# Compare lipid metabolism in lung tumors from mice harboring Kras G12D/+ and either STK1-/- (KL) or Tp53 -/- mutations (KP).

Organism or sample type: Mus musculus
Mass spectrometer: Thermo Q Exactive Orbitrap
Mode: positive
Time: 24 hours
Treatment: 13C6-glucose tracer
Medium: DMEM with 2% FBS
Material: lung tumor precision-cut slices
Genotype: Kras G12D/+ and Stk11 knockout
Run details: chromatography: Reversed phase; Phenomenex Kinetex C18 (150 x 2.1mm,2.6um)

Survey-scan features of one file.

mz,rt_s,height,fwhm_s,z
750.563,653,4.4e6,5,1
586.539,653,2.8e6,6,-
1511.050,653,2.4e6,4,1
1632.056,653,2.1e6,5,1
763.570,653,1.4e6,5,-
1516.008,653,1.2e6,6,1
1608.054,653,1.2e6,6,1
1656.054,653,1.0e6,7,-
1535.049,653,9.9e5,5,1
761.564,653,9.5e5,5,-
806.565,653,8.8e5,7,-
510.487,653,8.0e5,8,-
1540.008,653,7.3e5,5,-
729.504,653,7.3e5,3,-
769.589,653,6.9e5,5,-
1510.080,653,6.7e5,3,-
777.653,653,6.5e5,3,-
611.474,653,1.7e6,5,1
808.538,653,8.2e5,5,-
615.488,653,7.8e5,5,-
797.595,653,7.3e5,3,-
776.651,653,7.2e5,3,-
769.498,654,5.3e6,8,1
629.532,654,4.3e6,12,-
809.542,654,1.1e6,6,-
1527.052,654,8.3e5,5,-
765.613,654,8.1e5,5,1
1636.067,654,7.3e5,6,-
763.607,654,6.6e5,5,-
888.558,654,5.0e6,7,1
994.785,654,1.8e6,40,-
907.530,654,1.1e6,6,-
862.624,654,9.6e5,6,-
762.604,654,8.0e5,5,-
775.517,654,7.5e5,4,-
793.581,654,7.2e5,4,-
772.548,654,6.7e5,5,1
785.542,655,1.8e6,5,1
538.483,655,7.8e5,7,-
761.543,655,7.4e5,5,1
566.418,655,1.4e6,5,1
811.521,655,1.2e6,6,-
665.606,655,1.1e6,17,-
1244.784,655,1.1e6,6,1
916.600,655,9.0e5,5,1
768.517,655,9.0e5,6,-
1209.746,655,7.4e5,5,1
800.521,656,1.6e6,5,1
784.538,656,1.4e6,4,-
995.788,656,1.2e6,42,-
787.522,656,9.9e5,11,-
691.510,656,6.9e5,8,-
784.511,656,4.3e6,13,1
796.548,656,1.8e6,6,1
849.693,656,1.4e6,15,1
1249.738,656,1.0e6,5,1
637.490,656,9.7e5,5,1
634.480,657,4.6e6,5,1
649.518,657,4.0e6,6,1
808.511,657,3.6e6,15,1
838.559,657,3.4e6,5,1
760.511,657,2.6e6,14,1
664.602,657,2.4e6,32,-
892.600,657,1.7e6,5,1
821.533,657,1.2e6,5,1
899.709,657,9.1e5,10,1
1024.678,657,8.6e5,5,1
735.516,657,7.6e5,4,-
973.725,657,7.3e5,8,1
563.503,657,3.5e6,5,1
794.722,657,3.1e6,41,1
776.521,657,2.3e6,5,-
974.816,657,2.1e6,55,-
757.574,657,1.8e6,5,1
714.505,657,1.3e6,6,1
752.542,657,1.3e6,4,-
639.497,657,8.2e5,5,1
864.558,658,1.9e6,10,1
779.532,658,9.4e5,4,-
673.589,658,8.2e5,18,1
568.534,658,5.9e6,5,1
880.774,658,2.0e6,47,1
630.535,658,1.8e6,12,1
713.510,658,1.6e6,5,-
990.957,658,1.2e6,4,1
566.513,658,9.1e5,5,1
796.578,659,4.1e6,6,1
803.552,659,3.1e6,5,1
819.514,659,2.0e6,4,1
779.552,659,2.0e6,5,-
690.506,659,1.7e6,13,-
800.541,659,1.5e6,5,-
679.706,659,1.1e6,4,1
642.576,659,7.8e5,10,-
640.569,659,6.8e5,8,-
638.562,659,6.7e5,4,1
705.553,659,1.6e6,5,1
911.564,659,8.6e5,9,1
914.574,660,1.3e6,6,1
749.532,660,1.2e6,4,-
751.557,660,9.0e5,9,-
795.589,660,8.6e5,6,-
783.547,660,3.3e6,6,1
755.532,660,2.6e6,6,1
651.534,660,2.2e6,11,-
834.527,660,1.9e6,10,-
928.590,660,1.6e6,7,1
1451.031,660,1.3e6,4,1
811.557,660,8.1e5,10,1
654.544,660,8.1e5,9,1
1475.032,661,8.4e5,5,1
700.488,661,4.0e6,5,1
1356.005,661,2.2e6,4,1
1369.049,661,1.2e6,3,1
1381.090,661,8.7e5,3,1
637.518,661,8.0e5,9,1
931.599,661,7.9e5,7,1
1367.042,661,7.8e5,4,1
855.652,662,3.7e6,5,1
731.532,662,2.8e6,13,1
1359.016,662,1.3e6,3,1
703.497,662,8.8e5,4,-
886.579,662,3.8e6,5,1
890.574,662,2.4e6,5,-
891.535,662,1.3e6,4,-
612.592,663,4.0e6,20,-
613.518,663,3.9e6,5,1
810.527,663,3.0e6,15,1
873.547,663,2.2e6,4,1
709.609,663,2.1e6,10,-
862.579,663,2.0e6,6,1
867.535,663,1.4e6,4,1
820.548,663,1.3e6,5,-
616.528,663,1.0e6,5,1
652.538,663,9.9e5,8,-
1081.699,663,8.8e5,6,1
749.551,663,8.4e5,9,-
561.524,663,6.9e5,7,-
696.474,664,1.7e6,5,1
821.552,664,1.2e6,5,-
618.226,664,7.8e5,5,-
748.569,664,9.7e5,5,-
748.547,665,2.3e6,12,-
572.573,665,1.7e6,5,-
575.583,665,1.6e6,5,-
559.530,665,1.4e6,5,-
1401.016,665,7.2e5,3,1
580.600,665,4.1e6,5,1
582.607,665,3.1e6,4,1
563.543,665,2.9e6,5,-
574.580,665,2.4e6,6,-
561.536,665,1.9e6,5,-
745.498,665,1.5e6,6,1
584.613,665,1.4e6,5,-
558.526,665,1.3e6,5,-
649.401,665,1.3e6,5,1
741.576,665,1.3e6,4,1
726.525,665,1.2e6,5,1
770.643,665,1.2e6,6,1
1065.703,665,1.1e6,5,1
739.570,665,1.1e6,4,1
757.537,665,1.0e6,8,1
751.518,665,8.1e5,4,-
752.582,665,7.8e5,5,-
566.553,666,6.8e6,5,1
564.546,666,5.8e6,4,1
568.560,666,5.8e6,5,1
578.593,666,4.4e6,5,1
729.537,666,4.0e6,4,1
570.566,666,3.7e6,5,1
576.587,666,3.5e6,5,1
772.548,666,3.0e6,5,1
562.540,666,3.0e6,6,-
743.553,666,2.1e6,5,1
560.533,666,2.0e6,5,-
758.603,666,1.8e6,5,1
613.595,666,1.7e6,20,-
772.650,666,1.4e6,5,1
776.578,666,1.2e6,6,-
573.577,666,1.2e6,5,-
754.590,666,1.2e6,4,-
768.636,666,9.8e5,5,-
755.593,666,9.5e5,5,-
769.640,666,8.6e5,5,-
751.610,666,8.1e5,4,1
753.587,666,7.3e5,5,-
777.524,666,7.3e5,11,-
805.536,666,3.9e6,5,-
840.574,666,3.1e6,5,1
857.584,666,2.8e6,6,1
840.557,666,2.8e6,5,1
793.548,666,2.5e6,5,1
823.547,666,2.5e6,5,1
787.527,666,2.4e6,5,1
802.537,666,2.1e6,9,-
756.596,666,1.6e6,5,1
713.598,666,1.6e6,6,1
755.623,666,9.0e5,3,-
766.630,666,8.8e5,5,1
762.616,666,8.7e5,5,-
